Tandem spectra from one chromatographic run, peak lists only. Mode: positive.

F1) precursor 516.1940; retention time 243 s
m/z Intensity
135.0449 1.000
288.1205 0.885
109.0618 0.525
193.0479 0.525
180.0644 0.520
386.1240 0.429
107.0497 0.396
516.1963 0.376
404.1387 0.365
499.2032 0.344
346.1289 0.306
177.0525 0.293
241.0870 0.285
175.0757 0.269
286.1029 0.266
262.1091 0.265
364.1435 0.261
338.1535 0.256
154.0862 0.255
500.2014 0.253
257.0810 0.251
135.0348 0.248
300.1244 0.246
500.0945 0.243
406.1566 0.228
314.1270 0.222
151.0434 0.220
500.2571 0.216

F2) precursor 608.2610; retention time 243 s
m/z Intensity
494.1622 1.000
495.1673 0.422
499.0949 0.268
477.1497 0.263
591.2140 0.208
590.2143 0.198
395.0755 0.183
508.1530 0.181
154.0858 0.178
591.2366 0.175
288.1278 0.133
413.0807 0.132
592.2313 0.122
180.0697 0.121
496.1773 0.118
439.0587 0.114
412.1076 0.112
475.1403 0.108
544.1301 0.108
306.1316 0.108
487.1159 0.107
591.2598 0.104
325.0743 0.102
260.1119 0.101
361.0695 0.101
313.1107 0.099
496.1519 0.096
497.0823 0.093

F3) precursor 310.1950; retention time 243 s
m/z Intensity
136.0616 1.000
270.1124 0.870
278.2053 0.555
295.0746 0.532
227.0767 0.468
256.0471 0.425
281.0881 0.424
177.0441 0.423
294.2439 0.423
267.1053 0.404
296.0691 0.404
293.0773 0.382
293.1968 0.379
291.1709 0.367
253.1490 0.361
175.0362 0.342
294.0533 0.334
266.0351 0.315
237.0915 0.296
175.0714 0.295
194.1176 0.292
257.0436 0.278
282.0915 0.277
291.1397 0.259

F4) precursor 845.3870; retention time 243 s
m/z Intensity
140.0643 1.000
732.2346 0.515
733.2354 0.475
380.1059 0.418
154.0872 0.417
135.0420 0.368
288.1145 0.359
803.3006 0.328
548.1580 0.327
689.2053 0.308
486.1594 0.305
692.1938 0.289
290.1364 0.283
411.1154 0.264
828.2797 0.258
368.1107 0.258
180.0715 0.256
186.0626 0.255
555.1674 0.253
670.2201 0.245
590.1501 0.240
202.0498 0.235
716.1168 0.231
462.1403 0.228
324.1320 0.227
663.3351 0.226
173.0614 0.222
248.0904 0.222

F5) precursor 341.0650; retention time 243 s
m/z Intensity
325.1060 1.000
297.0739 0.265
324.0748 0.200
326.1066 0.172
298.0724 0.159
323.0856 0.150
299.0837 0.133
283.1017 0.125
281.0800 0.113
269.0745 0.113
325.0644 0.106
312.0579 0.105
271.0660 0.103
201.0546 0.101
267.0701 0.098
303.0518 0.098
224.0902 0.097
229.0509 0.096
299.1022 0.095
298.0891 0.092
307.0886 0.091
312.1387 0.088
313.1061 0.088
177.0945 0.087
327.0925 0.084
190.0510 0.084
242.0930 0.083
251.1700 0.082

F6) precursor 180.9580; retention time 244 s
m/z Intensity
152.0166 1.000
153.0203 0.125
154.0127 0.050
136.0219 0.024
124.0210 0.021

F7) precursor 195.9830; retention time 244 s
m/z Intensity
181.0195 1.000
152.0166 0.102
182.0223 0.101
183.0154 0.054

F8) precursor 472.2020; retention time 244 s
m/z Intensity
472.2078 1.000
359.1240 0.840
287.1396 0.486
361.1378 0.326
436.1868 0.231
341.1129 0.225
454.1966 0.222
360.1264 0.186
273.1234 0.162
305.1492 0.155
258.1334 0.152
410.2070 0.146
257.1284 0.144
371.1227 0.135
331.1279 0.118
288.1371 0.097
275.1385 0.079
285.1223 0.072
456.2104 0.067
455.1996 0.063
353.1143 0.056
437.1888 0.056
313.1176 0.054
393.1796 0.048
342.1163 0.047
274.1245 0.044
362.1407 0.043
333.1429 0.041

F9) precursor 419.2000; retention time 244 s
m/z Intensity
208.1318 1.000
383.1942 0.680
401.2049 0.626
373.2131 0.505
190.1220 0.301
180.1385 0.212
384.1963 0.180
402.2107 0.158
374.2133 0.146
226.1434 0.142
210.1476 0.133
337.1909 0.124
355.2000 0.116
242.1162 0.114
327.1346 0.087
209.1328 0.085
95.0490 0.084
353.0613 0.079
224.1044 0.076
352.0576 0.069
191.1259 0.067
152.0719 0.065
338.1930 0.064
86.0964 0.060
354.0621 0.059
227.1476 0.058
400.1621 0.057
301.0546 0.056

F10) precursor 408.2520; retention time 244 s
m/z Intensity
391.1850 1.000
390.2626 0.941
393.1404 0.623
378.1481 0.578
392.1914 0.490
258.1373 0.406
306.1664 0.380
391.0737 0.342
394.0963 0.321
233.1393 0.263
391.2714 0.241
393.0898 0.222
275.1461 0.220
194.0777 0.214
257.1313 0.197
364.1256 0.189
275.1322 0.184
379.1575 0.178
281.0776 0.174
258.0702 0.167
308.1129 0.166

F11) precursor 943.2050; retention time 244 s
m/z Intensity
581.0385 1.000
525.0475 0.499
553.0453 0.474
563.0261 0.460
915.0699 0.439
887.0726 0.427
859.0779 0.401
497.0164 0.385
554.0439 0.250
583.0512 0.239
582.0402 0.236
831.0783 0.233
916.0700 0.232
565.0419 0.219
609.0390 0.204
428.1343 0.193
509.0497 0.190
469.0186 0.174
507.0286 0.171
526.0483 0.170
497.0525 0.135
637.0186 0.135
555.0533 0.134
888.0751 0.131
535.0299 0.125
564.0327 0.118
621.0358 0.110
537.0424 0.104

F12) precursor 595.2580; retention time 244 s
m/z Intensity
180.0645 1.000
154.0831 0.759
483.0926 0.539
274.1084 0.535
343.0789 0.535
140.0686 0.530
411.0691 0.508
481.0716 0.499
354.0934 0.449
175.0736 0.399
327.0795 0.370
325.0647 0.350
480.1320 0.345
379.0845 0.344
314.1026 0.333
370.1615 0.324
480.0962 0.323
444.1223 0.318
289.1175 0.314
397.0906 0.312
324.0789 0.297
435.0813 0.296
580.2480 0.292
149.0659 0.288
482.0563 0.286
340.1122 0.276
363.0419 0.274
259.0899 0.273

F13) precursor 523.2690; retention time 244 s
m/z Intensity
396.1076 1.000
425.1294 0.916
523.2693 0.618
218.1360 0.474
242.1396 0.380
180.0620 0.333
200.1257 0.328
505.2489 0.299
192.1009 0.287
166.0478 0.275
326.1213 0.270
508.1937 0.265
86.0960 0.260
271.0999 0.260
361.0987 0.256
109.0644 0.255
308.0955 0.255
140.0698 0.253
409.1721 0.241
428.1008 0.241
303.1533 0.232
352.0982 0.226
365.0915 0.216
302.1440 0.207
408.1075 0.200
435.1195 0.186
302.1665 0.180
506.1919 0.176

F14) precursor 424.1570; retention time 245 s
m/z Intensity
250.1299 1.000
339.0790 0.436
395.1624 0.364
394.0849 0.304
381.0560 0.289
408.1072 0.289
336.0873 0.278
341.0663 0.246
382.1129 0.242
395.0870 0.236
325.1057 0.228
381.0936 0.215
407.2791 0.203
353.0936 0.203
308.0818 0.199
162.0953 0.195
407.2207 0.194
381.1794 0.192
368.1221 0.189
363.0926 0.189
189.0583 0.183
392.1745 0.182
326.1112 0.181
323.0548 0.180
137.0553 0.178
297.0769 0.175
364.1075 0.168
313.0700 0.168

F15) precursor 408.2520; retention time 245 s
m/z Intensity
391.1861 1.000
393.1608 0.727
378.1528 0.446
308.1143 0.412
309.0960 0.403
258.1335 0.336
394.1560 0.328
351.0993 0.315
297.0766 0.311
391.2726 0.308
390.2602 0.282
206.1200 0.280
275.1432 0.263
257.1306 0.262
365.1039 0.246
341.1097 0.232
241.1517 0.228
381.1801 0.208
393.0596 0.201
166.0833 0.200
393.1361 0.197
351.1267 0.196
292.1027 0.186

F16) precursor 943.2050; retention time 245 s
m/z Intensity
581.0370 1.000
553.0428 0.724
525.0476 0.694
915.0665 0.523
497.0163 0.482
563.0257 0.428
428.1331 0.426
582.0379 0.371
526.0502 0.353
859.0750 0.353
583.0424 0.350
831.0766 0.292
565.0398 0.288
887.0714 0.271
86.0963 0.240
199.1813 0.223
888.0704 0.209
507.0431 0.183
498.0212 0.178
509.0518 0.169
554.0481 0.158
609.0316 0.154
916.0555 0.153
637.0313 0.150
915.0999 0.142
469.0250 0.142
429.1333 0.141
508.0436 0.139

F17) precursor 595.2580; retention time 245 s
m/z Intensity
343.0802 1.000
140.0719 0.751
481.0781 0.666
314.0989 0.634
180.0676 0.590
456.1693 0.510
442.1504 0.483
135.0467 0.421
259.0963 0.419
154.0912 0.411
577.2178 0.404
288.1255 0.397
299.0890 0.396
499.0865 0.369
438.1461 0.364
175.0739 0.349
327.0817 0.339
166.0506 0.329
317.1054 0.322
149.0601 0.312
483.1471 0.306
380.1179 0.296
381.1559 0.296
201.0579 0.288
351.0858 0.284
354.1387 0.276
581.1726 0.271
536.2177 0.268

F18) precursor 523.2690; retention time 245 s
m/z Intensity
192.1009 1.000
200.1275 0.928
396.1054 0.753
410.1686 0.645
508.2032 0.612
288.1188 0.611
506.1725 0.577
450.1653 0.500
133.0626 0.456
242.1329 0.438
425.1306 0.430
463.1027 0.387
247.1092 0.382
505.2469 0.378
482.1842 0.376
271.1053 0.361
226.1417 0.348
509.1210 0.343
391.0943 0.340
506.2592 0.332
390.1441 0.332
404.0775 0.324
121.0233 0.319
218.1353 0.314
479.1827 0.310
340.0877 0.308
154.0885 0.298
242.1500 0.297

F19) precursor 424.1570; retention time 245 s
m/z Intensity
250.1232 1.000
407.0714 0.961
326.1008 0.909
339.0629 0.881
395.1643 0.855
405.2760 0.792
190.1093 0.745
351.0506 0.725
407.1899 0.686
406.1374 0.683
367.0700 0.650
243.0641 0.624
293.0870 0.618
392.1416 0.613
400.1347 0.611
311.0973 0.609
165.0518 0.603
395.1459 0.575
325.1101 0.561
267.1066 0.551
297.1208 0.551

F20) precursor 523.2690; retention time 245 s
m/z Intensity
523.2619 1.000
200.1250 0.336
242.1372 0.322
505.2622 0.282
479.1797 0.276
508.2072 0.246
110.0605 0.237
507.1733 0.228
154.0877 0.227
138.0550 0.215
505.1158 0.214
335.1177 0.206
192.1003 0.200
505.1800 0.198
289.1223 0.196
428.0727 0.188
506.1796 0.184
271.1088 0.184
506.2380 0.179
507.2273 0.176
195.0526 0.168
425.1305 0.162
508.1598 0.158
379.0795 0.157
325.0953 0.155
421.1245 0.153
262.1058 0.152
109.0633 0.152

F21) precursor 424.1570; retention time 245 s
m/z Intensity
349.1655 1.000
276.1199 0.765
323.0845 0.752
267.0977 0.734
324.1306 0.683
392.1574 0.632
250.1313 0.620
352.1203 0.584
295.0583 0.569
336.0888 0.561
257.1866 0.554
380.1180 0.540
405.2631 0.538
379.0705 0.532
304.1064 0.521
381.1054 0.510
408.1111 0.494
341.0924 0.486
236.0868 0.466
380.1517 0.466
311.0911 0.460
336.0705 0.456
175.0385 0.451
399.2251 0.450
335.0971 0.449
298.0753 0.447
382.1324 0.431
406.1429 0.431

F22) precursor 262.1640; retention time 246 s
m/z Intensity
249.0748 1.000
140.0338 0.343
248.0963 0.247
247.1893 0.245
138.0205 0.240
180.0637 0.212
207.0284 0.200
197.0861 0.160
246.1432 0.152
154.0874 0.147
245.0425 0.133
197.0739 0.111
179.0759 0.102
192.1008 0.097
221.0781 0.096
248.0781 0.095
97.0636 0.091
179.0641 0.091
235.0914 0.089
233.1353 0.083
135.0393 0.082
245.0729 0.080
204.0984 0.080
235.0603 0.079
204.1386 0.078
152.0681 0.078
195.0288 0.075
236.0678 0.075

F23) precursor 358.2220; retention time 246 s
m/z Intensity
294.2395 1.000
312.2536 0.743
245.1659 0.731
287.2096 0.674
358.2220 0.418
313.2182 0.383
340.2412 0.353
343.0767 0.299
289.1534 0.261
260.1873 0.233
177.0992 0.226
295.2423 0.196
343.0937 0.188
259.1042 0.184
341.1059 0.178
226.9969 0.175
203.0731 0.174
343.2343 0.164
342.0887 0.164
258.1762 0.151
199.1023 0.150
257.0826 0.147
341.1473 0.143
198.1314 0.141
230.0888 0.140

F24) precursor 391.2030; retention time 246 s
m/z Intensity
374.2678 1.000
373.2094 0.939
222.0219 0.311
375.1908 0.292
375.2717 0.260
317.1847 0.244
365.1867 0.236
374.2145 0.219
374.1555 0.216
375.1153 0.183
314.0658 0.147
135.0412 0.139
373.1255 0.127
373.1662 0.118
289.1855 0.115
279.0885 0.115
290.0121 0.113
142.1195 0.109
377.0625 0.104
206.0813 0.101
232.1236 0.096
375.0814 0.095
375.1662 0.094
315.0700 0.094
85.0672 0.093
366.1638 0.091

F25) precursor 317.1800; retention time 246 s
m/z Intensity
302.1624 1.000
261.1255 0.943
299.2135 0.879
244.1564 0.833
243.1462 0.457
302.0439 0.415
299.0880 0.350
303.0899 0.267
202.1109 0.260
303.1611 0.215
292.0488 0.215
249.0811 0.195
229.1367 0.178
298.1093 0.177
298.0676 0.174
300.0848 0.173
246.1069 0.168
234.0812 0.157
215.1109 0.155
231.0280 0.153
229.1240 0.153
301.7994 0.153
231.0616 0.146
177.0980 0.137
289.0445 0.136
306.0744 0.132
300.1060 0.131
302.1027 0.131

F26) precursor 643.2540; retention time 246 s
m/z Intensity
422.0852 1.000
579.1614 0.768
611.1890 0.397
580.1611 0.389
394.0892 0.211
423.0865 0.208
140.0712 0.171
180.0658 0.152
336.0881 0.150
392.0747 0.147
612.1862 0.147
625.2139 0.144
547.1268 0.134
365.0969 0.129
627.2657 0.121
424.1019 0.109
362.0591 0.102
154.0888 0.102
364.0800 0.100
135.0399 0.094
581.1577 0.091
487.1667 0.091
580.1995 0.087
366.0875 0.087
390.0693 0.085
529.1262 0.085
288.1211 0.084
351.0678 0.081

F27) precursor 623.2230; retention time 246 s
m/z Intensity
592.1401 1.000
288.1192 0.759
606.1597 0.611
154.0862 0.495
194.0803 0.439
605.1748 0.415
317.1491 0.413
585.1251 0.372
428.0986 0.311
204.0697 0.306
492.0966 0.264
510.0991 0.262
411.0736 0.261
299.1412 0.252
593.1441 0.245
366.0707 0.243
180.0552 0.222
297.0844 0.219
513.1014 0.216
467.1043 0.214
274.1066 0.213
135.0427 0.200
423.0725 0.197
447.1223 0.195
567.0981 0.194
279.1612 0.186
508.1797 0.183
526.1102 0.182

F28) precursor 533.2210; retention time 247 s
m/z Intensity
135.0441 1.000
516.1951 0.944
109.0660 0.607
288.1241 0.482
351.0813 0.444
346.0925 0.438
367.0787 0.431
326.0997 0.394
309.0752 0.389
480.1647 0.375
437.0996 0.375
345.0978 0.367
180.0619 0.354
518.1226 0.352
515.2030 0.346
248.0889 0.331
517.2045 0.321
295.0587 0.316
319.0983 0.308
385.0923 0.291
306.1313 0.290
462.1508 0.289
262.1062 0.284
384.1020 0.273
154.0833 0.262
403.1057 0.254
473.1221 0.252
364.1508 0.249

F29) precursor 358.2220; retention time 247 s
m/z Intensity
247.1754 1.000
341.1191 0.603
320.0590 0.602
230.0838 0.570
339.2366 0.406
294.2408 0.398
220.0575 0.397
287.2065 0.372
339.0883 0.354
343.0885 0.354
343.2481 0.353
329.2122 0.348
245.1638 0.321
343.0713 0.314
261.1956 0.296
323.1376 0.291
285.1214 0.280
341.1852 0.277
290.1540 0.277
295.2046 0.272
301.0720 0.270
313.1133 0.268
316.1125 0.266
257.0805 0.262
300.1286 0.257
340.0809 0.252

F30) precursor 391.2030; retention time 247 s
m/z Intensity
365.1890 1.000
373.2208 0.982
374.2774 0.849
250.1072 0.764
374.2136 0.636
373.2058 0.573
376.1719 0.508
277.0728 0.383
375.2183 0.338
348.1578 0.332
377.0640 0.330
367.0835 0.325
292.2292 0.321
317.1881 0.318
319.1024 0.304
360.1447 0.303
376.1159 0.296
208.0193 0.275
306.1803 0.273
208.0968 0.267
321.0818 0.255
348.1896 0.249
375.1057 0.243

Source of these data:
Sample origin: Lecanicillium psalliotae
Mass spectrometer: Xevo TQ MS
Run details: medium: brown rice; strain: H35
Dataset: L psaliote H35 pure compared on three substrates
